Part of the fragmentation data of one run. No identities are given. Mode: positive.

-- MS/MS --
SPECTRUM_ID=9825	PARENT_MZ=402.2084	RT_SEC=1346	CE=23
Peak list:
57.4212 987
71.9711 862
85.6644 958
91.4213 1000
91.4708 876
161.5440 854
189.2656 796
210.1921 980
310.5198 845

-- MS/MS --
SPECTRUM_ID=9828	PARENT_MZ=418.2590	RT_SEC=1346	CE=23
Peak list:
50.5084 628
53.8362 616
74.7715 611
76.0579 622
76.6025 698
91.9649 769
95.2571 614
95.7109 610
140.4089 645
199.7563 686
228.9696 1000

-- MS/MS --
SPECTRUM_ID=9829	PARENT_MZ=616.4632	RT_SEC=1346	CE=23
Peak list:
89.0598 1000
133.0858 824
171.9367 638
224.1301 789
228.9640 836
361.0323 790
505.4936 694
579.2970 816
616.4586 690

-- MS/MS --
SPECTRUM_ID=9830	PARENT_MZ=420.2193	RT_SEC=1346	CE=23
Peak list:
71.0691 725
101.8784 650
152.1192 709
186.2298 782
228.9623 1000
334.3371 634

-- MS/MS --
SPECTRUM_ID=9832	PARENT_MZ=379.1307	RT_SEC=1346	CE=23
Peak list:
53.0540 903
213.9816 984
214.9703 940
222.0554 994
333.9736 1000

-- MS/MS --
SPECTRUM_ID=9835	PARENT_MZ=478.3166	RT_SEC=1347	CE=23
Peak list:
55.0843 1000
93.9102 714
97.9412 850
155.0558 784
188.8480 917
348.0917 834

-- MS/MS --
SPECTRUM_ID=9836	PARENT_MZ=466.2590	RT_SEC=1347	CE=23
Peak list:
79.0834 847
90.9400 795
121.9631 804
198.8384 881
199.2402 917
251.2151 950
351.7422 858
373.1836 867
384.2752 1000
386.3025 906
401.6665 870

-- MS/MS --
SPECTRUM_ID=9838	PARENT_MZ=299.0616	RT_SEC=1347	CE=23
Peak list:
69.0352 513
105.0967 510
149.9282 627
174.0819 540
225.1272 1000
232.8893 629

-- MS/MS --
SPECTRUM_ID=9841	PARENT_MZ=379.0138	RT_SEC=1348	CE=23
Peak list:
51.9267 542
69.0501 569
112.1001 520
118.9843 636
138.9125 558
160.9789 513
202.0895 1000
209.1166 513
278.7974 523

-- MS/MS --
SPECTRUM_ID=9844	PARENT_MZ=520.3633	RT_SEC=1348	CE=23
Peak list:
94.9054 763
182.2163 863
362.8097 973
390.1888 1000

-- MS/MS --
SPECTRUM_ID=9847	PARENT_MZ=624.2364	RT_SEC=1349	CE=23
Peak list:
66.0189 483
82.9186 567
88.9781 644
108.0165 489
129.9719 598
152.9182 472
164.9209 568
228.9660 1000
271.9164 659
363.2270 530
447.1462 500

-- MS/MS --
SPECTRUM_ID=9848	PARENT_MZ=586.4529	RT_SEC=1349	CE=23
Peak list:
98.9677 440
228.9649 1000
271.9227 411
360.2798 422
484.4754 395
492.4257 441
547.6328 438

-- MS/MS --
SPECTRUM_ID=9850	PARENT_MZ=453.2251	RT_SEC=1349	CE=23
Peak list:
62.9829 151
74.8742 133
130.8825 132
270.3075 156
364.7999 135
453.2243 1000

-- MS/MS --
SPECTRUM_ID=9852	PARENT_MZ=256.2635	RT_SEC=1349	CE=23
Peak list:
256.1845 9
256.2632 1000

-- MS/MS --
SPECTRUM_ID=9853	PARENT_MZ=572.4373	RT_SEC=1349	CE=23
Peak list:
65.9704 802
89.0598 807
90.0284 882
133.0872 785
168.1124 802
189.0721 729
209.8109 725
228.9673 1000
282.7934 856
288.2299 988

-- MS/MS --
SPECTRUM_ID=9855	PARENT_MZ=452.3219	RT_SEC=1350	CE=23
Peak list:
59.9662 984
116.9923 921
240.9443 986
267.8162 860
309.6716 934
340.7814 1000
362.9091 958

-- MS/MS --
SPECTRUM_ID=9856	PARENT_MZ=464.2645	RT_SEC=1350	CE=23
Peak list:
51.0266 606
57.0875 509
60.0094 496
80.0844 564
122.0735 513
164.9216 553
202.0894 1000
283.2690 630
374.1135 531
375.2991 609

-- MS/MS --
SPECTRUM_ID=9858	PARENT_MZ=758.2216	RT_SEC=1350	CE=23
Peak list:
149.0450 53
164.9203 54
167.0555 80
202.0892 82
221.0847 198
225.0432 114
239.0956 218
253.2467 56
281.0510 350
295.1043 144
299.0616 1000
355.0688 418
359.0282 357
415.0367 534
429.0891 577
503.1070 472
575.7315 59
674.4708 51

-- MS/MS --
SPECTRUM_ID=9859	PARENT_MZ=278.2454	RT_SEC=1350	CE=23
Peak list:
64.1217 520
64.1503 521
65.7849 629
66.6284 547
71.8588 513
217.5590 518
228.9653 969
231.4992 546
278.2458 1000

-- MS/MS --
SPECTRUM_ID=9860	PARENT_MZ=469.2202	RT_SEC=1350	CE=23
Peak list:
106.9066 168
110.8621 172
214.1762 160
269.7632 136
288.2445 141
469.2184 1000

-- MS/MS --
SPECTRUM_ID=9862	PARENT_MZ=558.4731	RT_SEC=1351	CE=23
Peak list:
69.9447 907
86.0642 829
126.8928 907
161.9513 1000
195.9323 945
270.1896 920
379.2727 828
432.8095 809
520.9297 990

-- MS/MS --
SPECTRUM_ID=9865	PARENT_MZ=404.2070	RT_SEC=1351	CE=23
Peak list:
93.9792 657
130.0527 670
142.1340 696
154.0603 712
162.9997 654
228.9661 1000
236.8343 714
385.3900 687

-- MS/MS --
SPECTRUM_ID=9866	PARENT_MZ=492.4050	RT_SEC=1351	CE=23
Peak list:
66.8842 907
135.0802 953
228.9692 1000
436.2610 905

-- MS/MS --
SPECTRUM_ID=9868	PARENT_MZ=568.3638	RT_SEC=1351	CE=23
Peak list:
66.0834 647
71.6544 1000
75.3793 675
94.8064 879
106.1935 903
124.2637 744
144.0532 741
167.4116 703
198.4958 678
198.6168 778
559.1537 846

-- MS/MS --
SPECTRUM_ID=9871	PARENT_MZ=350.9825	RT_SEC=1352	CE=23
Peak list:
92.0464 815
108.1226 879
184.0609 802
228.9719 1000

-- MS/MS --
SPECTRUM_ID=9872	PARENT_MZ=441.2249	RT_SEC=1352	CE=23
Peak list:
95.0175 19
158.0195 19
169.1237 24
193.2367 17
211.8096 22
258.2347 22
264.9375 26
343.3105 17
441.2241 1000

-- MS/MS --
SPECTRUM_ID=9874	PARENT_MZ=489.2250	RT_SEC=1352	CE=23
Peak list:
56.9801 33
80.9089 37
108.0718 33
225.9147 34
306.1772 32
400.9841 37
489.2249 1000

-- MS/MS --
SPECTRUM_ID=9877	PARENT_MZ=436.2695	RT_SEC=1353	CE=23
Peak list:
65.0835 697
127.9160 666
198.8627 763
202.0894 1000
228.9592 936
228.9713 894
401.9068 714
413.0977 617

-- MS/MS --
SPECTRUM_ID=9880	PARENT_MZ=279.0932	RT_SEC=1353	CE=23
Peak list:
51.5342 52
53.8626 51
55.6473 55
60.5435 48
84.6978 49
102.2216 64
102.6489 55
112.6264 55
113.9190 53
159.5491 64
279.0932 1000

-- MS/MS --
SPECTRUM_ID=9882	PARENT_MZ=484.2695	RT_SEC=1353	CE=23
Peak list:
171.9730 494
185.9785 398
189.0148 357
228.9649 617
234.7588 412
251.9646 359
260.0707 371
484.2764 1000

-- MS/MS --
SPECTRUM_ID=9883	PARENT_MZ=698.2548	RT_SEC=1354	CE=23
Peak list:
80.9481 620
88.9252 575
109.1338 577
164.9206 1000
221.0844 710
255.9707 570
281.9506 569
295.1033 792

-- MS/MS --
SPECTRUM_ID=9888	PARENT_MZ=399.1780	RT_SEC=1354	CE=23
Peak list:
50.9475 13
66.0029 13
79.9999 11
190.8848 12
252.9826 13
270.8568 12
323.0623 13
399.1775 1000

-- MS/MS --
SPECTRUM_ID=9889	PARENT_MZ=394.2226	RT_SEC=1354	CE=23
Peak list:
63.9029 486
64.9262 489
109.1190 584
202.0894 1000
307.1311 621

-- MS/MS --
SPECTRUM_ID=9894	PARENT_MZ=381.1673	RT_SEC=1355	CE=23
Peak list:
90.0231 39
241.2672 31
381.1673 1000

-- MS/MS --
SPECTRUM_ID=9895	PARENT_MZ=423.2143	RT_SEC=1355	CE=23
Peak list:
109.8427 42
130.0323 37
323.8485 43
333.1865 39
423.2138 1000

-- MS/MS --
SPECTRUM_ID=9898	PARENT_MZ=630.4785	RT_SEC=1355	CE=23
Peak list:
89.0598 691
133.0858 719
135.8484 468
199.8167 513
202.0893 1000
400.1144 538
428.2883 498
481.9621 729
510.9844 543
543.6074 509

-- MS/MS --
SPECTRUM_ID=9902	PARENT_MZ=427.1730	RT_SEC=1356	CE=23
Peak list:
57.6965 139
59.9634 119
60.8564 128
78.4110 137
84.2532 120
92.8722 125
112.8279 139
427.1716 1000

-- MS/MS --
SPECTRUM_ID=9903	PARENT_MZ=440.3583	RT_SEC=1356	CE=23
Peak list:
51.6848 752
53.2148 695
54.8441 819
64.7474 801
65.5630 695
72.7993 741
74.9064 814
83.5876 811
85.6272 1000
156.5490 703
199.3038 729
236.8166 767
262.5870 727

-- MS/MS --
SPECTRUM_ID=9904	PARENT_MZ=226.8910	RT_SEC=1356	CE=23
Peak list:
92.8598 735
226.8907 1000

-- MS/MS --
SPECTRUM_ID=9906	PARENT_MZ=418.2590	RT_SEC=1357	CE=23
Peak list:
70.0387 476
75.0335 440
80.9929 429
202.0894 1000
228.9707 608
355.0937 478
358.2839 421

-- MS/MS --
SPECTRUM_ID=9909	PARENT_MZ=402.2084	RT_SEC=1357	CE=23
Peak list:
51.5622 792
62.2782 796
63.3689 892
79.1675 757
79.6369 768
84.5883 1000
94.0917 997
97.2182 896
105.9975 835
112.2465 720
329.6571 963
332.6302 802

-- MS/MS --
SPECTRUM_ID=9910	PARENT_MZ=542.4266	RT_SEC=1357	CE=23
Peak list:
62.9139 435
77.8841 443
111.8869 444
132.0859 525
155.0789 463
172.1025 527
202.0895 1000
311.2901 457
357.7683 552
419.1364 483

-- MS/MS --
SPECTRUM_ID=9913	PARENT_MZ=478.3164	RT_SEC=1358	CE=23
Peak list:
95.9231 465
112.9927 508
131.8587 517
162.0352 598
184.0369 534
202.0894 1000
235.8153 518

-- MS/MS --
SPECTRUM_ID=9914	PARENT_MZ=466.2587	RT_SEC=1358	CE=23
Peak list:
122.0552 517
180.8139 536
202.0893 1000
212.7673 602

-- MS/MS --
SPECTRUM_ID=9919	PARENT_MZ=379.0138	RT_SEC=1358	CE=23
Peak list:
54.6181 156
69.0454 176
71.2312 148
76.4084 161
92.8879 159
125.5764 154
160.4337 161
178.5219 161
202.0776 1000

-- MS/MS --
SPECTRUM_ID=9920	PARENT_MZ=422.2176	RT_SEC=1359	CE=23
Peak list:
82.8877 189
102.1162 154
126.0392 187
148.0946 170
177.1198 172
182.0641 184
190.1551 156
202.0775 1000
228.9682 179
248.1611 172
352.1335 155

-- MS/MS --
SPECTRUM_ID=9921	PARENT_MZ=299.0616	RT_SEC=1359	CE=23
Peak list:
126.0212 131
202.0772 1000
208.9821 150
223.1411 140
225.1275 345
290.8921 145

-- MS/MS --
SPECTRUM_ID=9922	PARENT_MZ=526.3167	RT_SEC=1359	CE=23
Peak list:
111.8458 210
112.1161 168
133.1081 181
162.9875 174
202.0772 1000
223.8932 163
281.6865 182
286.8481 170

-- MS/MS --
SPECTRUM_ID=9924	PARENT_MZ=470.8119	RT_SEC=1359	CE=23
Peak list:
57.9652 207
130.0556 179
165.8426 185
166.0517 166
188.8590 191
202.0776 1000
228.9621 170
434.7669 193

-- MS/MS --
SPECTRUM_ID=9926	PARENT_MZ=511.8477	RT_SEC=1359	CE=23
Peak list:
146.9458 177
160.9370 138
202.0776 1000
228.9655 181

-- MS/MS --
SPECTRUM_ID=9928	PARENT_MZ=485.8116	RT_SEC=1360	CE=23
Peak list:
60.0454 142
108.0285 150
112.8400 144
202.0778 1000
203.0817 166
208.9459 156
228.9635 149
410.3442 140
432.7161 141

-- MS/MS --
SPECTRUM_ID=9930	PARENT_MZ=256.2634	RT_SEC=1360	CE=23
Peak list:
202.0780 19
256.2633 1000

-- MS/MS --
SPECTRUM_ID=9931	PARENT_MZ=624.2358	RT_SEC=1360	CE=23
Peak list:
70.9412 159
113.0001 189
202.0779 1000
228.9645 193
240.0503 164
289.9768 182
559.4341 198

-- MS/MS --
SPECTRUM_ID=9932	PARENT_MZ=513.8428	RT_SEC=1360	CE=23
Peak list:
73.0254 135
130.8443 170
149.9604 130
202.0776 1000
203.0828 154
482.6692 145
486.5690 133
504.2962 150
507.1593 159

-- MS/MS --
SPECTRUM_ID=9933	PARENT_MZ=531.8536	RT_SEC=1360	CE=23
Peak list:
116.9388 148
136.1227 156
137.0122 176
202.0778 1000
228.9599 219

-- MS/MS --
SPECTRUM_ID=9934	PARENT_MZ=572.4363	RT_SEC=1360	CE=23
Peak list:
192.2487 152
202.0775 1000
274.9877 198
391.0036 156
400.0616 158

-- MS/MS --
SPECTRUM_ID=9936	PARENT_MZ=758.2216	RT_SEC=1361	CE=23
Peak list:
84.1008 59
149.0452 151
164.9206 69
167.0556 60
221.0852 142
225.0433 105
228.9654 69
239.0957 184
281.0501 373
295.1033 91
299.0617 1000
341.0183 167
355.0700 446
359.0281 372
366.3753 58
415.0359 398
429.0884 673
503.1070 595

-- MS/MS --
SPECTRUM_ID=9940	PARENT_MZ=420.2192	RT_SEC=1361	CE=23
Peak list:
65.9395 836
123.1045 824
139.0008 863
213.0140 889
233.8413 926
298.0114 988
375.8235 1000

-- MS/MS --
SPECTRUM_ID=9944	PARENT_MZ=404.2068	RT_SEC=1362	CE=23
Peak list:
86.9572 918
90.8864 926
115.0762 972
155.0982 891
160.8254 788
200.7701 884
224.1962 877
228.9648 1000

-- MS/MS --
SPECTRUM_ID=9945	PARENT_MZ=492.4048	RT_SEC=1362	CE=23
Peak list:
59.0619 649
109.0270 652
164.9207 1000
303.1472 751
347.3958 709
447.8958 768

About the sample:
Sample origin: Homo sapiens
MS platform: Thermo Orbitrap Exploris 240
Study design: Human fibroblasts were infected with HCMV or mock-infected and fed a deuterium-labeled LPC(17:0) tracer or ethanol vehicle. Lipids were extracted at 24, 48 and 72 hours post infection to measure PC synthesis via the Lands cycle.
Time: 48 hours post infection
Treatment: HCMV infection (TB40/E-GFP)
Material: cultured fibroblast cells
Strain: HFF-hTERT fibroblasts
Study: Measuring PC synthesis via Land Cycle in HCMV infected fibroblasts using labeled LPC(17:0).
